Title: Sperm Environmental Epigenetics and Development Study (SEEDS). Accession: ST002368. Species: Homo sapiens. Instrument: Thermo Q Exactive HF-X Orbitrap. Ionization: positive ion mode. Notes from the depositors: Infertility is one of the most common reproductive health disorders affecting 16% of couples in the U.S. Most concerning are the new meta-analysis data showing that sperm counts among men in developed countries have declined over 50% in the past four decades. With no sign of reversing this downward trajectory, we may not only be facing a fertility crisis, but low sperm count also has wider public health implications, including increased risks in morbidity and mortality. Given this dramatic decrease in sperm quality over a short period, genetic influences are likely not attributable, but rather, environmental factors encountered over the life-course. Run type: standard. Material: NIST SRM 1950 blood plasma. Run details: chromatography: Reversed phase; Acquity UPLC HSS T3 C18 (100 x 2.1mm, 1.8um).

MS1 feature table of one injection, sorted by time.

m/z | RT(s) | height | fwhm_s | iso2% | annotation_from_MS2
139.073 | 575 | 5.9e7 | 6 | - |
118.123 | 575 | 2.7e7 | 6 | - |
120.980 | 575 | 1.2e7 | 9 | - |
116.986 | 576 | 5.4e7 | 21 | - |
134.118 | 576 | 1.4e7 | 23 | - |
132.958 | 578 | 1.9e7 | 20 | - |
116.986 | 579 | 5.2e7 | 8 | - |
149.012 | 582 | 8.8e7 | 14 | - |
139.073 | 582 | 6.4e7 | 20 | - |
120.980 | 584 | 1.3e7 | 9 | - |
168.980 | 584 | 1.1e7 | 142 | - |
164.985 | 593 | 7.7e7 | 211 | - |
163.977 | 593 | 3.1e7 | 54 | - |
196.003 | 593 | 2.7e7 | 48 | - |
132.958 | 593 | 2.0e7 | 15 | - |
182.024 | 593 | 1.1e7 | 25 | - |
139.073 | 595 | 6.5e7 | 17 | - |
118.979 | 595 | 2.4e7 | 17 | - |
134.118 | 600 | 1.4e7 | 11 | - |
132.958 | 607 | 1.7e7 | 6 | - |
116.986 | 609 | 5.3e7 | 8 | - |
196.003 | 610 | 2.7e7 | 21 | - |
139.073 | 616 | 6.7e7 | 17 | - |
116.986 | 616 | 5.5e7 | 26 | - |
149.012 | 618 | 9.0e7 | 9 | - |
163.977 | 618 | 3.0e7 | 9 | - |
259.094 | 618 | 2.9e7 | 5 | - |
134.118 | 618 | 1.5e7 | 28 | - |
219.102 | 618 | 1.4e7 | 5 | - | C13H15O3+
191.107 | 618 | 1.3e7 | 5 | - | C12H15O2+
182.024 | 618 | 1.1e7 | 15 | - |
245.115 | 619 | 3.2e7 | 6 | - |
205.122 | 619 | 1.5e7 | 6 | - |
116.986 | 622 | 5.1e7 | 6 | - |
149.012 | 627 | 9.3e7 | 6 | - |
116.986 | 627 | 5.7e7 | 25 | - |
116.986 | 629 | 5.4e7 | 5 | - |
118.123 | 629 | 2.9e7 | 8 | - |
168.980 | 630 | 1.3e7 | 41 | - |
149.012 | 632 | 9.7e7 | 11 | - |
134.118 | 636 | 1.6e7 | 6 | - |
118.123 | 639 | 2.6e7 | 11 | - |
163.977 | 643 | 3.0e7 | 100 | - |
196.003 | 643 | 2.8e7 | 60 | - |
118.979 | 643 | 2.4e7 | 22 | - |
173.029 | 643 | 2.1e7 | 143 | - |
116.986 | 653 | 5.5e7 | 8 | - |
116.986 | 658 | 5.8e7 | 28 | - |
149.012 | 664 | 1.0e8 | 31 | - |
139.073 | 664 | 7.6e7 | 59 | - |
116.986 | 664 | 5.7e7 | 12 | - |
118.979 | 664 | 2.1e7 | 12 | - |
132.958 | 664 | 1.3e7 | 14 | - |
163.112 | 666 | 1.2e7 | 6 | - |
118.123 | 667 | 2.9e7 | 11 | - |
149.012 | 680 | 1.0e8 | 18 | - |
132.958 | 680 | 1.3e7 | 15 | - |
245.078 | 681 | 1.7e7 | 5 | - |
239.162 | 681 | 1.3e7 | 11 | - |
134.118 | 687 | 1.7e7 | 51 | - |
273.110 | 687 | 1.5e7 | 5 | - |
151.005 | 689 | 2.2e7 | 12 | - |
118.979 | 689 | 2.2e7 | 9 | - |
158.154 | 697 | 6.1e7 | 6 | - |
180.136 | 697 | 2.2e7 | 6 | - |
134.118 | 700 | 1.7e7 | 12 | - |
99.081 | 700 | 1.5e7 | 427 | - |
149.012 | 701 | 1.1e8 | 16 | - |
139.073 | 701 | 8.0e7 | 11 | - |
116.986 | 701 | 5.9e7 | 14 | - |
118.123 | 701 | 3.0e7 | 6 | - |
151.005 | 701 | 2.3e7 | 20 | - |
196.003 | 703 | 2.6e7 | 28 | - |
266.173 | 703 | 2.5e7 | 5 | - |
226.180 | 703 | 1.5e7 | 5 | - | C13H24NO2+
182.024 | 703 | 1.4e7 | 94 | - |
244.191 | 703 | 1.4e7 | 5 | - | C13H26NO3+
163.988 | 703 | 1.1e7 | 103 | - |
139.073 | 704 | 7.2e7 | 9 | - |
149.012 | 707 | 1.0e8 | 6 | - |
149.012 | 712 | 1.0e8 | 7 | - |
118.979 | 712 | 2.2e7 | 6 | - |
120.979 | 712 | 1.9e7 | 94 | - |
228.196 | 713 | 1.4e8 | 6 | - | C13H26NO2+
282.204 | 713 | 1.1e8 | 6 | - |
250.178 | 713 | 7.7e7 | 6 | - |
139.073 | 715 | 6.2e7 | 7 | - |
132.958 | 716 | 1.2e7 | 15 | - |
118.979 | 721 | 2.1e7 | 15 | - |
149.012 | 727 | 1.1e8 | 17 | - |
118.123 | 727 | 3.1e7 | 8 | - |
120.979 | 727 | 2.0e7 | 14 | - |
132.958 | 727 | 1.1e7 | 12 | - |
118.979 | 729 | 2.0e7 | 8 | - |
132.958 | 737 | 1.2e7 | 9 | - |
139.073 | 738 | 8.2e7 | 39 | - |
163.977 | 738 | 2.5e7 | 29 | - |
151.005 | 738 | 2.4e7 | 19 | - |
196.003 | 738 | 2.4e7 | 36 | - |
118.979 | 738 | 2.1e7 | 12 | - |
182.024 | 738 | 1.4e7 | 25 | - |
163.988 | 738 | 1.2e7 | 20 | - |
118.123 | 740 | 3.2e7 | 9 | - |
290.269 | 740 | 1.9e7 | 5 | - | C16H36NO3+
348.990 | 743 | 3.6e7 | 6 | 94 |
327.008 | 743 | 1.3e7 | 8 | 94 |
352.984 | 743 | 1.1e7 | 6 | - |
149.012 | 744 | 1.1e8 | 26 | - |
151.005 | 744 | 2.5e7 | 23 | - |
120.980 | 744 | 2.2e7 | 17 | - |
182.024 | 746 | 1.4e7 | 6 | - |
163.988 | 746 | 1.2e7 | 6 | - |
288.290 | 747 | 8.7e7 | 6 | 1 |
398.242 | 747 | 7.7e7 | 6 | - |
116.986 | 747 | 5.9e7 | 31 | - |
118.123 | 750 | 2.9e7 | 11 | - |
196.003 | 757 | 2.3e7 | 50 | - |
118.979 | 757 | 2.1e7 | 9 | - |
182.024 | 757 | 1.5e7 | 13 | - |
163.988 | 758 | 1.3e7 | 13 | - |
277.180 | 758 | 1.2e7 | 6 | - | C17H25O3+
139.073 | 760 | 8.5e7 | 18 | - |
118.123 | 760 | 3.4e7 | 20 | - |
120.980 | 760 | 2.3e7 | 14 | - |
163.977 | 760 | 2.2e7 | 9 | - |
353.230 | 760 | 1.9e7 | 6 | - |
116.986 | 761 | 6.0e7 | 20 | - |
134.118 | 761 | 1.9e7 | 45 | - |
181.038 | 761 | 1.2e7 | 236 | - |
288.290 | 763 | 9.0e7 | 6 | - |
195.102 | 763 | 2.5e7 | 5 | - |
118.979 | 763 | 2.1e7 | 11 | - |
249.110 | 764 | 6.3e7 | 6 | - |
141.091 | 764 | 1.5e7 | 6 | - | C8H13O2+
149.012 | 767 | 1.1e8 | 11 | - |
166.985 | 767 | 4.8e7 | 234 | - |
120.980 | 767 | 2.3e7 | 15 | - |
163.977 | 767 | 2.2e7 | 15 | - |
168.980 | 767 | 1.9e7 | 145 | - |
182.024 | 767 | 1.5e7 | 17 | - |
311.147 | 772 | 8.2e7 | 5 | - |
118.123 | 772 | 3.2e7 | 6 | - |
118.123 | 780 | 3.0e7 | 11 | - |
173.029 | 781 | 1.2e7 | 148 | - |
149.012 | 783 | 1.1e8 | 25 | 1 |
139.073 | 783 | 8.8e7 | 20 | - |
116.986 | 783 | 5.8e7 | 19 | - |
118.123 | 783 | 3.5e7 | 9 | - |
151.005 | 783 | 2.5e7 | 28 | - |
134.118 | 783 | 2.0e7 | 25 | - |
163.977 | 783 | 2.0e7 | 25 | - |
168.980 | 783 | 1.9e7 | 19 | - |
182.024 | 783 | 1.5e7 | 25 | - |
181.038 | 783 | 1.1e7 | 131 | - |
239.162 | 786 | 5.0e7 | 6 | - |
275.162 | 786 | 1.8e7 | 6 | - |
273.110 | 787 | 1.4e7 | 5 | - |
118.123 | 789 | 3.2e7 | 6 | - |
99.081 | 792 | 1.5e7 | 81 | - |
163.988 | 792 | 1.4e7 | 40 | - |
353.230 | 798 | 1.8e7 | 6 | - |
209.117 | 800 | 3.0e7 | 6 | - | C12H17O3+
168.980 | 800 | 2.0e7 | 6 | - |
149.012 | 801 | 1.0e8 | 8 | - |
249.183 | 804 | 1.7e8 | 6 | - |
149.012 | 806 | 1.0e8 | 10 | - |
316.321 | 806 | 6.3e7 | 6 | 2 |
196.003 | 806 | 1.8e7 | 24 | - |
163.977 | 806 | 1.8e7 | 74 | - |
182.024 | 806 | 1.5e7 | 24 | - |
132.958 | 806 | 1.2e7 | 28 | - |
249.182 | 812 | 1.9e8 | 4 | - |
191.180 | 812 | 5.7e7 | 4 | - | C14H23+
223.206 | 812 | 4.3e7 | 4 | - | C15H27O+
209.190 | 812 | 3.9e7 | 4 | - | C14H25O+
135.117 | 812 | 2.7e7 | 4 | - |
153.128 | 812 | 2.2e7 | 4 | - |
311.153 | 812 | 1.3e7 | 4 | - |
149.012 | 818 | 1.0e8 | 8 | - |
316.321 | 818 | 3.5e7 | 6 | - |
99.081 | 821 | 1.6e7 | 123 | - |
139.073 | 823 | 9.4e7 | 30 | - |
149.012 | 824 | 1.0e8 | 6 | - |
116.986 | 824 | 5.2e7 | 24 | - |
168.980 | 824 | 2.1e7 | 24 | - |
134.118 | 824 | 2.1e7 | 41 | - |
118.979 | 824 | 2.0e7 | 26 | - |
163.988 | 824 | 1.5e7 | 26 | - |
337.235 | 826 | 1.2e7 | 5 | - |
277.180 | 827 | 1.5e7 | 5 | - | C17H25O3+
196.003 | 829 | 1.6e7 | 17 | - |
235.169 | 832 | 6.4e7 | 5 | - |
337.235 | 832 | 1.5e7 | 5 | - |
253.214 | 832 | 1.1e7 | 9 | - |
149.012 | 835 | 1.0e8 | 17 | - |
164.985 | 835 | 5.2e7 | 103 | - |
163.988 | 835 | 1.5e7 | 17 | - |
120.980 | 837 | 2.8e7 | 26 | - |
182.024 | 837 | 1.4e7 | 98 | - |
301.141 | 841 | 1.5e7 | 5 | - |
